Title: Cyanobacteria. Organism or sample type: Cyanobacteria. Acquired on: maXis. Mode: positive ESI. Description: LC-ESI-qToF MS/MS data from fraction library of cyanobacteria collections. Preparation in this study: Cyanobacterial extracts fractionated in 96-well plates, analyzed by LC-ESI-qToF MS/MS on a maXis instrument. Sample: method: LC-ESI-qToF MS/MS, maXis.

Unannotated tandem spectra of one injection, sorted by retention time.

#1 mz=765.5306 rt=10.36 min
226.950: 52
275.199: 44
276.199: 32
282.273: 33
283.300: 30
285.238: 36
300.288: 30
313.272: 76
349.235: 43
469.274: 100
470.284: 36
471.278: 39
537.307: 69
538.298: 28
586.538: 73
587.466: 75
587.540: 38
588.464: 53
605.471: 45
606.475: 28
762.572: 53
763.497: 31

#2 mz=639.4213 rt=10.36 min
109.061: 68
181.082: 62
185.110: 63
245.832: 70
258.095: 63
265.979: 66
274.172: 86
284.289: 66
362.921: 62
363.118: 63
407.216: 70
412.227: 84
437.183: 73
440.314: 65
461.226: 66
508.212: 63
534.468: 68
558.432: 63
570.322: 100
608.373: 68
615.058: 68
620.896: 65

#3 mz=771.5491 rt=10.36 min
125.063: 34
193.130: 35
226.951: 67
227.123: 33
321.238: 34
343.240: 42
362.919: 90
429.217: 35
430.900: 53
498.902: 83
533.355: 34
537.915: 43
566.885: 42
587.472: 81
588.476: 100
590.505: 34
606.490: 46
634.885: 35
640.887: 35
767.512: 76
768.515: 48
769.516: 65

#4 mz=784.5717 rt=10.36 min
108.076: 20
226.948: 59
236.128: 26
255.076: 26
257.121: 23
266.963: 23
278.138: 24
287.071: 23
306.921: 26
313.270: 33
414.258: 22
427.290: 21
431.277: 25
460.794: 20
475.300: 21
497.302: 58
588.464: 29
608.519: 100
680.329: 20
717.457: 21
721.482: 21
782.524: 29

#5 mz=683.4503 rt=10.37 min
155.098: 56
226.948: 48
249.179: 42
284.292: 44
342.072: 53
343.207: 42
348.121: 54
350.189: 56
358.223: 51
362.926: 50
401.249: 43
407.943: 49
431.927: 46
444.857: 46
574.867: 49
591.898: 45
613.340: 100
627.450: 44
645.474: 68
646.461: 48
663.751: 49
681.392: 65

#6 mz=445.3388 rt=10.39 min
158.964: 74
174.027: 95
242.932: 83
244.837: 90
275.098: 71
311.140: 71
356.823: 100
369.192: 81
384.382: 60
394.377: 60
403.244: 78
409.765: 79
442.277: 83
443.290: 97

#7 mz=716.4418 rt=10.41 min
109.099: 34
158.958: 65
164.070: 50
185.135: 39
202.044: 34
226.949: 60
227.092: 34
259.119: 41
294.940: 36
363.187: 34
388.848: 36
419.227: 35
432.226: 83
443.226: 54
460.222: 100
461.235: 40
461.400: 41
542.517: 34
556.002: 43
578.860: 37
708.470: 37
713.477: 54

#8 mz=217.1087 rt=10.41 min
162.809: 63
200.151: 67
215.111: 44
215.131: 100

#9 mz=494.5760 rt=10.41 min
90.056: 50
111.047: 61
116.052: 57
165.092: 55
184.894: 46
226.947: 100
240.265: 56
243.273: 46
260.874: 65
270.320: 62
280.739: 49
292.307: 49
370.042: 57
407.227: 54
410.152: 51
451.781: 70
455.316: 76
460.802: 69
461.131: 81
463.776: 53
492.139: 51
492.303: 75

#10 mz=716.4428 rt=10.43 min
158.960: 60
185.022: 68
316.216: 63
362.927: 66
430.914: 69
432.223: 97
433.220: 53
434.224: 65
435.218: 50
442.246: 84
461.230: 73
478.222: 53
664.422: 82
665.415: 72
695.437: 93
696.441: 53
697.438: 56
712.440: 100
713.444: 59
714.446: 49

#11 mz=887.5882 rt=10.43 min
135.078: 36
226.947: 100
343.221: 45
373.184: 36
420.895: 38
469.313: 41
483.370: 47
516.239: 60
517.276: 45
522.588: 43
547.264: 46
576.279: 44
577.226: 37
589.460: 39
629.440: 46
809.527: 37
810.554: 40
816.522: 57
827.546: 83
828.540: 73
870.546: 37
885.455: 39

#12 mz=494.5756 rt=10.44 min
105.066: 75
158.962: 100
215.122: 60
226.946: 90
240.926: 61
242.280: 60
266.228: 65
267.077: 62
276.156: 53
279.084: 56
325.801: 61
351.191: 65
359.226: 69
362.936: 69
374.327: 61
397.288: 68
415.356: 71
430.909: 65
451.346: 62
461.306: 67
491.238: 56
492.797: 53

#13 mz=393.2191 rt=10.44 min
149.029: 70
158.961: 51
186.896: 76
194.085: 68
227.086: 44
329.924: 46
362.201: 76
371.210: 54
390.246: 65
390.273: 54
391.170: 43
391.206: 100
391.233: 61

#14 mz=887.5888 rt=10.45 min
226.948: 74
306.900: 45
457.330: 41
468.340: 74
482.131: 42
485.357: 66
487.232: 50
523.588: 94
534.945: 39
566.890: 52
575.272: 61
576.264: 45
593.274: 55
733.812: 42
754.704: 47
766.520: 39
827.540: 100
828.522: 90
829.572: 45
884.599: 51
885.541: 45
885.836: 67

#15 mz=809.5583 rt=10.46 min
201.033: 20
264.044: 16
265.963: 22
373.118: 29
387.123: 19
437.203: 17
462.353: 18
497.306: 58
498.307: 19
499.837: 16
535.279: 19
540.900: 19
569.327: 32
583.342: 17
588.291: 21
611.367: 22
623.421: 21
656.932: 16
721.446: 100
722.448: 49
723.473: 19
791.517: 24

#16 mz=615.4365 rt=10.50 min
149.019: 8
152.072: 9
158.968: 11
165.085: 9
175.963: 9
191.099: 10
242.145: 9
262.156: 10
278.137: 9
279.187: 14
319.207: 9
333.012: 11
341.206: 22
359.217: 100
360.219: 42
463.439: 11
505.103: 10
545.317: 13
611.367: 10
611.869: 9
611.931: 11
613.340: 85

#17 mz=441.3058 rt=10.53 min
129.984: 43
161.129: 45
185.005: 48
217.109: 39
236.978: 36
261.125: 55
305.200: 44
305.955: 38
306.890: 42
306.917: 50
307.898: 43
332.151: 39
341.204: 45
347.267: 36
371.170: 46
419.219: 38
425.206: 47
438.241: 61
438.503: 46
439.239: 100
439.289: 46
439.366: 47

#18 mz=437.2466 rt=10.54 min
164.111: 82
184.885: 62
198.118: 80
231.096: 70
235.907: 75
254.872: 66
300.961: 86
301.184: 64
307.231: 75
320.860: 52
331.107: 71
347.334: 80
354.966: 96
369.161: 71
369.261: 66
371.169: 82
406.713: 100
407.227: 64
434.486: 66
435.221: 95

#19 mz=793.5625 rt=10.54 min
156.943: 32
161.137: 33
187.144: 38
234.083: 32
244.096: 32
289.183: 43
341.005: 36
346.241: 34
416.095: 33
434.275: 34
444.857: 31
456.081: 34
497.306: 100
537.303: 45
592.812: 35
605.397: 40
649.953: 31
660.805: 39
688.534: 35
727.454: 49
749.538: 63
791.515: 51

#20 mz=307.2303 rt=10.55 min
305.157: 100
305.204: 5

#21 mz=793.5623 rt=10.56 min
158.961: 32
226.949: 35
235.089: 21
352.254: 20
388.864: 20
435.184: 22
491.314: 22
497.310: 100
520.595: 21
524.818: 22
537.301: 32
539.306: 23
549.364: 30
566.885: 23
592.808: 21
713.548: 24
728.458: 28
749.555: 25
777.559: 21
789.508: 22
790.521: 43
791.532: 46

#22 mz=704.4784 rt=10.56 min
135.089: 28
156.933: 29
158.960: 96
223.127: 31
226.948: 93
397.229: 29
417.262: 29
430.913: 100
430.968: 55
431.916: 40
466.554: 34
477.564: 30
495.267: 44
498.902: 42
499.892: 30
561.362: 30
565.069: 29
566.890: 41
701.394: 44
701.480: 43
702.404: 34
702.598: 50

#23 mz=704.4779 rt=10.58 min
158.964: 73
179.114: 15
226.950: 34
257.112: 15
287.102: 17
287.183: 19
294.936: 15
359.292: 16
377.242: 16
406.214: 16
430.914: 100
443.462: 21
473.326: 15
498.904: 23
505.342: 15
566.896: 18
635.540: 17
668.489: 19
672.448: 18
700.478: 20
701.375: 41
701.464: 15

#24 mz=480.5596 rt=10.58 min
47.976: 9
112.078: 11
128.950: 10
205.087: 9
217.101: 8
254.283: 10
255.271: 10
263.157: 11
291.231: 8
315.154: 8
346.146: 8
347.265: 11
385.177: 9
441.298: 100
442.305: 9
445.132: 10
477.244: 13
477.290: 10
477.355: 14
477.416: 8
478.360: 8
478.741: 8

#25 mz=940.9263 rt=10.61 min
85.023: 5
158.967: 4
184.886: 5
226.951: 19
228.959: 5
346.797: 4
431.282: 4
432.805: 4
442.858: 5
485.285: 5
521.576: 5
522.597: 100
522.718: 5
523.598: 35
524.603: 9
634.895: 6

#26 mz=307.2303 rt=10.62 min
305.156: 100

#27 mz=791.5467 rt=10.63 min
186.119: 22
243.081: 20
263.182: 26
317.208: 49
319.164: 21
353.811: 23
400.903: 21
404.918: 39
447.498: 23
459.215: 21
466.778: 31
497.308: 100
498.309: 44
535.282: 60
536.292: 27
537.283: 58
613.396: 24
727.476: 39
771.521: 24
788.537: 21
789.467: 21
789.517: 23

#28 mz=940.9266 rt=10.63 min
197.978: 4
226.954: 11
363.039: 4
430.915: 7
520.586: 4
522.594: 100
523.598: 43
524.669: 5
527.095: 4
702.854: 4

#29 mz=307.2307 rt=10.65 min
61.935: 5
127.878: 5
177.113: 4
201.865: 5
206.927: 5
240.846: 5
259.870: 5
305.156: 100

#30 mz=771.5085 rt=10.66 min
138.100: 9
156.985: 10
158.965: 28
226.949: 62
249.173: 9
314.231: 10
362.917: 12
373.231: 9
430.904: 36
441.286: 14
498.904: 11
499.909: 12
566.881: 11
567.926: 9
569.364: 9
634.875: 13
635.868: 12
719.469: 9
767.508: 12
767.553: 10
768.495: 14
769.521: 100

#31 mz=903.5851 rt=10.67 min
158.962: 6
226.950: 14
362.924: 8
459.216: 6
487.253: 8
515.242: 34
516.240: 10
522.587: 8
533.262: 6
547.275: 18
548.271: 7
575.263: 96
576.266: 34
577.274: 13
593.274: 13
634.875: 8
661.299: 100
662.303: 49
663.306: 13
702.863: 6
770.843: 5
871.534: 9

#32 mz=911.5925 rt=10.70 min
226.950: 57
228.959: 19
287.249: 20
310.193: 21
337.943: 25
365.101: 23
427.224: 19
494.563: 72
495.561: 29
498.907: 20
522.591: 24
549.489: 20
576.266: 25
631.332: 50
632.332: 38
671.939: 21
683.354: 35
766.476: 19
873.821: 21
907.581: 38
909.543: 100
909.684: 29

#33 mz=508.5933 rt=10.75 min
93.059: 14
100.078: 15
105.066: 15
158.961: 15
172.064: 13
205.126: 14
216.087: 13
226.947: 28
243.133: 13
265.961: 17
281.303: 13
306.893: 19
401.301: 15
434.295: 14
438.254: 22
439.167: 17
441.293: 100
442.019: 13
442.297: 64
461.371: 13
465.359: 13
498.366: 13

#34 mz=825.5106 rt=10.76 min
135.001: 13
226.949: 20
274.162: 10
313.260: 11
325.190: 10
370.187: 9
413.286: 10
414.777: 10
441.300: 9
497.309: 9
533.264: 15
534.268: 12
545.340: 11
548.957: 11
556.855: 10
597.431: 10
679.498: 10
747.120: 10
789.511: 100
790.514: 42
791.514: 33
823.561: 15

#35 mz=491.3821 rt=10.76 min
122.104: 75
215.084: 75
219.137: 75
225.192: 64
226.951: 75
242.290: 70
243.295: 89
253.185: 62
307.220: 62
327.142: 67
336.803: 60
357.274: 67
369.223: 70
407.183: 70
411.734: 67
445.348: 89
488.265: 67
488.301: 75
488.397: 60
489.343: 78
489.385: 100
489.436: 92

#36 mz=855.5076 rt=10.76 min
226.955: 24
298.245: 8
300.894: 7
315.159: 8
353.268: 9
362.930: 14
391.248: 11
430.922: 7
434.354: 9
438.503: 13
440.920: 8
441.294: 100
441.371: 9
442.296: 28
456.835: 8
468.305: 8
562.389: 8
583.974: 8
629.478: 14
630.468: 11
791.524: 25
792.524: 9

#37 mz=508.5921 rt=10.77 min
142.166: 26
142.936: 25
155.068: 33
158.967: 33
179.094: 28
201.960: 29
232.041: 31
238.901: 25
270.311: 27
271.321: 27
275.162: 30
371.171: 54
375.202: 25
385.191: 32
437.239: 62
441.293: 100
442.893: 27
473.558: 30
477.772: 36
505.273: 30
505.312: 29
506.320: 36

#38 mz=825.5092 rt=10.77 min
216.922: 9
226.947: 23
241.118: 8
278.981: 9
297.167: 7
314.280: 12
320.877: 9
363.194: 7
409.259: 7
441.297: 11
456.842: 8
497.305: 9
595.405: 8
597.373: 8
700.973: 8
789.511: 100
789.606: 9
790.516: 54
791.520: 16
792.503: 11
812.791: 8
813.432: 9

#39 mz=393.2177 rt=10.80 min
131.103: 13
158.995: 23
226.998: 19
231.129: 14
257.018: 13
279.266: 16
355.257: 13
375.149: 16
390.338: 17
391.255: 16
391.279: 28
391.398: 100

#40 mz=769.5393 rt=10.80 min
108.101: 31
159.002: 38
226.997: 100
291.291: 31
313.336: 35
347.251: 23
363.001: 30
412.374: 28
431.001: 60
478.416: 27
480.329: 23
499.005: 92
551.412: 25
567.005: 42
607.614: 23
635.000: 45
737.175: 23
765.680: 33
766.684: 59
766.695: 35
767.656: 23
767.702: 39

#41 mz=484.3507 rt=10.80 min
164.797: 10
200.106: 10
203.071: 9
206.084: 54
213.152: 8
266.018: 9
299.140: 8
336.979: 8
385.279: 10
397.312: 9
415.379: 8
441.388: 100
442.389: 44
443.397: 9
456.414: 8
465.435: 8
467.551: 8
481.356: 62
481.651: 16
482.366: 56
482.416: 10
482.465: 8

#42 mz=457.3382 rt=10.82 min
121.013: 12
141.153: 13
151.104: 11
177.145: 14
184.919: 15
219.139: 14
231.142: 14
235.102: 12
254.926: 13
289.214: 13
295.262: 12
318.936: 14
320.928: 24
367.830: 14
371.304: 13
388.325: 15
393.287: 24
412.446: 16
454.315: 13
454.408: 18
454.473: 13
455.408: 100

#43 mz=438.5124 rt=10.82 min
153.117: 48
180.147: 48
184.927: 60
213.120: 56
237.169: 57
257.162: 61
291.947: 64
309.386: 59
315.214: 100
361.206: 52
368.131: 47
368.311: 51
369.974: 47
371.227: 57
371.254: 47
390.690: 53
408.684: 53
436.805: 68

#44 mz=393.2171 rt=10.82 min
131.060: 20
149.055: 32
158.991: 20
185.030: 20
226.993: 17
228.006: 20
271.133: 16
271.258: 18
310.956: 17
321.790: 18
391.273: 21
391.340: 23
391.398: 100

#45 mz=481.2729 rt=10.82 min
199.133: 11
206.084: 11
223.186: 8
224.183: 9
315.226: 10
316.215: 11
322.347: 11
346.025: 9
371.235: 9
435.869: 10
441.387: 100
442.397: 39
443.401: 7
466.523: 9
476.820: 8
478.325: 9
478.409: 14
478.674: 9
479.140: 11
479.379: 13
479.466: 8

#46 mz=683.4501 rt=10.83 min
122.123: 93
131.115: 64
191.971: 82
221.171: 90
245.150: 84
249.914: 76
265.207: 70
266.025: 72
269.157: 64
301.251: 79
345.014: 73
384.401: 72
400.373: 75
425.357: 87
431.015: 91
550.870: 70
587.155: 70
673.397: 93
680.613: 87
681.167: 82
681.548: 70
681.622: 100

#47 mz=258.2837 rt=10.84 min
86.965: 88
176.071: 63
195.153: 81
215.939: 75
239.201: 100
256.318: 86

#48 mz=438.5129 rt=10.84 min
162.999: 37
172.116: 38
203.994: 39
215.257: 38
229.975: 49
232.982: 37
242.290: 49
249.214: 44
251.999: 43
273.105: 48
301.174: 42
301.754: 39
302.175: 71
312.061: 43
315.160: 100
371.173: 66
372.167: 55
389.881: 51
407.907: 37
417.282: 39
435.377: 77
436.381: 41

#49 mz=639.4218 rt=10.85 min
135.101: 70
158.959: 63
182.975: 63
183.099: 73
226.949: 59
228.968: 75
265.956: 65
274.057: 59
282.322: 59
287.145: 65
300.969: 59
302.225: 68
319.225: 66
420.276: 69
428.385: 61
430.901: 73
441.305: 65
501.362: 59
555.238: 65
572.388: 63
595.550: 66
636.386: 100

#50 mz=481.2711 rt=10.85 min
83.004: 13
149.022: 16
154.898: 12
187.106: 12
223.130: 11
242.244: 12
243.283: 12
271.316: 14
281.120: 12
315.156: 20
440.273: 15
441.297: 100
441.418: 12
442.297: 56
444.853: 12
448.256: 14
461.358: 13
467.371: 12
477.233: 11
477.886: 12
478.307: 13
479.243: 26

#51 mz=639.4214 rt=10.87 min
122.117: 43
134.009: 41
150.864: 63
156.104: 42
160.994: 48
201.000: 39
216.141: 47
227.000: 36
228.008: 36
229.182: 42
236.079: 51
315.214: 43
355.200: 50
401.233: 39
517.406: 43
535.444: 47
536.426: 61
569.434: 55
570.433: 100
637.554: 39
637.590: 68
637.659: 39

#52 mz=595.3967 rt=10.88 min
184.931: 65
200.994: 42
207.147: 45
226.998: 100
297.290: 43
320.926: 46
321.318: 55
323.337: 46
343.220: 57
346.880: 47
375.365: 46
388.925: 68
456.946: 70
460.070: 43
491.421: 44
525.397: 96
526.405: 69
547.376: 45
592.773: 61
593.512: 82
593.550: 60
593.595: 54

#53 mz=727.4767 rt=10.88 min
140.084: 19
203.147: 17
226.994: 33
264.171: 17
267.022: 16
291.233: 16
298.875: 18
307.287: 30
309.290: 17
320.928: 21
453.298: 20
463.162: 16
468.382: 16
524.949: 19
657.498: 19
685.579: 100
686.576: 32
690.712: 16
707.612: 20
713.666: 17
725.588: 22
725.676: 24

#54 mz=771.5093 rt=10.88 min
93.090: 11
158.997: 26
161.001: 9
226.997: 100
231.256: 12
277.200: 10
294.982: 10
307.283: 14
363.012: 16
368.352: 11
416.840: 9
431.006: 27
433.010: 9
499.001: 20
500.081: 10
566.997: 11
590.603: 11
607.626: 12
768.673: 12
768.986: 10
769.530: 12
771.499: 9

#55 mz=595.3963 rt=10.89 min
150.051: 44
159.000: 62
201.152: 45
226.997: 56
229.019: 44
235.176: 45
266.029: 46
302.229: 47
320.930: 65
321.303: 46
347.326: 70
358.385: 43
363.002: 54
388.934: 86
431.003: 54
447.731: 47
525.407: 100
548.380: 45
592.582: 51
593.453: 50
593.496: 58
593.565: 62

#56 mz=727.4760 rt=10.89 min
158.997: 21
226.995: 41
271.104: 24
307.284: 30
336.319: 19
372.206: 22
389.928: 31
449.193: 38
456.920: 20
474.424: 26
487.309: 19
517.199: 19
524.935: 20
552.441: 19
685.580: 100
686.573: 25
686.743: 20
698.635: 22
723.812: 22
725.414: 20
725.590: 31
725.638: 25

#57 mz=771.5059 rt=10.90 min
109.107: 15
158.995: 34
167.131: 16
226.996: 100
229.004: 15
240.115: 15
307.298: 16
309.186: 17
315.232: 14
343.320: 16
362.937: 15
363.002: 37
373.282: 15
431.004: 50
499.004: 50
501.004: 15
567.010: 53
589.599: 17
590.622: 18
591.625: 22
635.008: 18
769.666: 16

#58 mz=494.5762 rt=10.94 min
158.994: 13
171.096: 15
200.100: 12
213.058: 12
213.151: 13
226.999: 41
227.167: 15
232.912: 12
243.162: 12
250.243: 12
287.704: 12
334.968: 12
357.052: 13
360.936: 12
363.003: 15
363.873: 13
454.888: 13
455.408: 100
456.414: 56
492.404: 13
492.566: 14
492.656: 23

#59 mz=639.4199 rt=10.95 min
122.120: 45
164.955: 40
266.011: 42
283.320: 40
303.195: 37
396.332: 49
407.260: 39
411.376: 42
421.387: 37
503.406: 39
505.114: 47
523.481: 38
551.443: 37
569.424: 76
570.432: 67
571.921: 42
573.064: 37
591.498: 39
595.314: 40
601.586: 43
605.562: 38
637.561: 100

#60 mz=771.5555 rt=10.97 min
158.995: 47
184.927: 30
200.162: 22
221.126: 19
226.995: 100
267.920: 19
273.234: 20
335.960: 23
362.998: 81
431.002: 77
479.169: 21
499.002: 88
567.008: 96
635.006: 61
663.894: 21
701.531: 25
733.694: 19
753.694: 21
763.052: 20
768.680: 25
769.675: 77
771.557: 21

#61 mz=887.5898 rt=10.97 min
177.195: 17
189.133: 22
226.998: 42
271.208: 18
363.000: 30
455.407: 100
456.408: 57
457.421: 21
459.315: 23
473.342: 18
522.692: 28
533.362: 20
593.385: 21
609.396: 24
809.696: 23
815.688: 20
818.713: 31
827.718: 63
828.710: 27
855.723: 25
885.722: 29
885.773: 22

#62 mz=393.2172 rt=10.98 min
125.131: 44
201.194: 32
226.998: 100
245.165: 40
315.221: 37
325.327: 33
336.354: 30
339.696: 33
352.882: 33
390.355: 33
391.249: 35
391.277: 21
391.462: 43

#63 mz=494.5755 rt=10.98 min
109.121: 13
127.172: 12
128.067: 12
158.994: 22
189.201: 11
226.997: 59
289.249: 14
291.246: 12
303.053: 13
414.130: 15
414.373: 12
442.396: 12
452.065: 13
453.870: 14
455.405: 100
456.290: 13
456.413: 40
491.519: 19
492.384: 13
492.528: 22
492.653: 19
492.926: 16
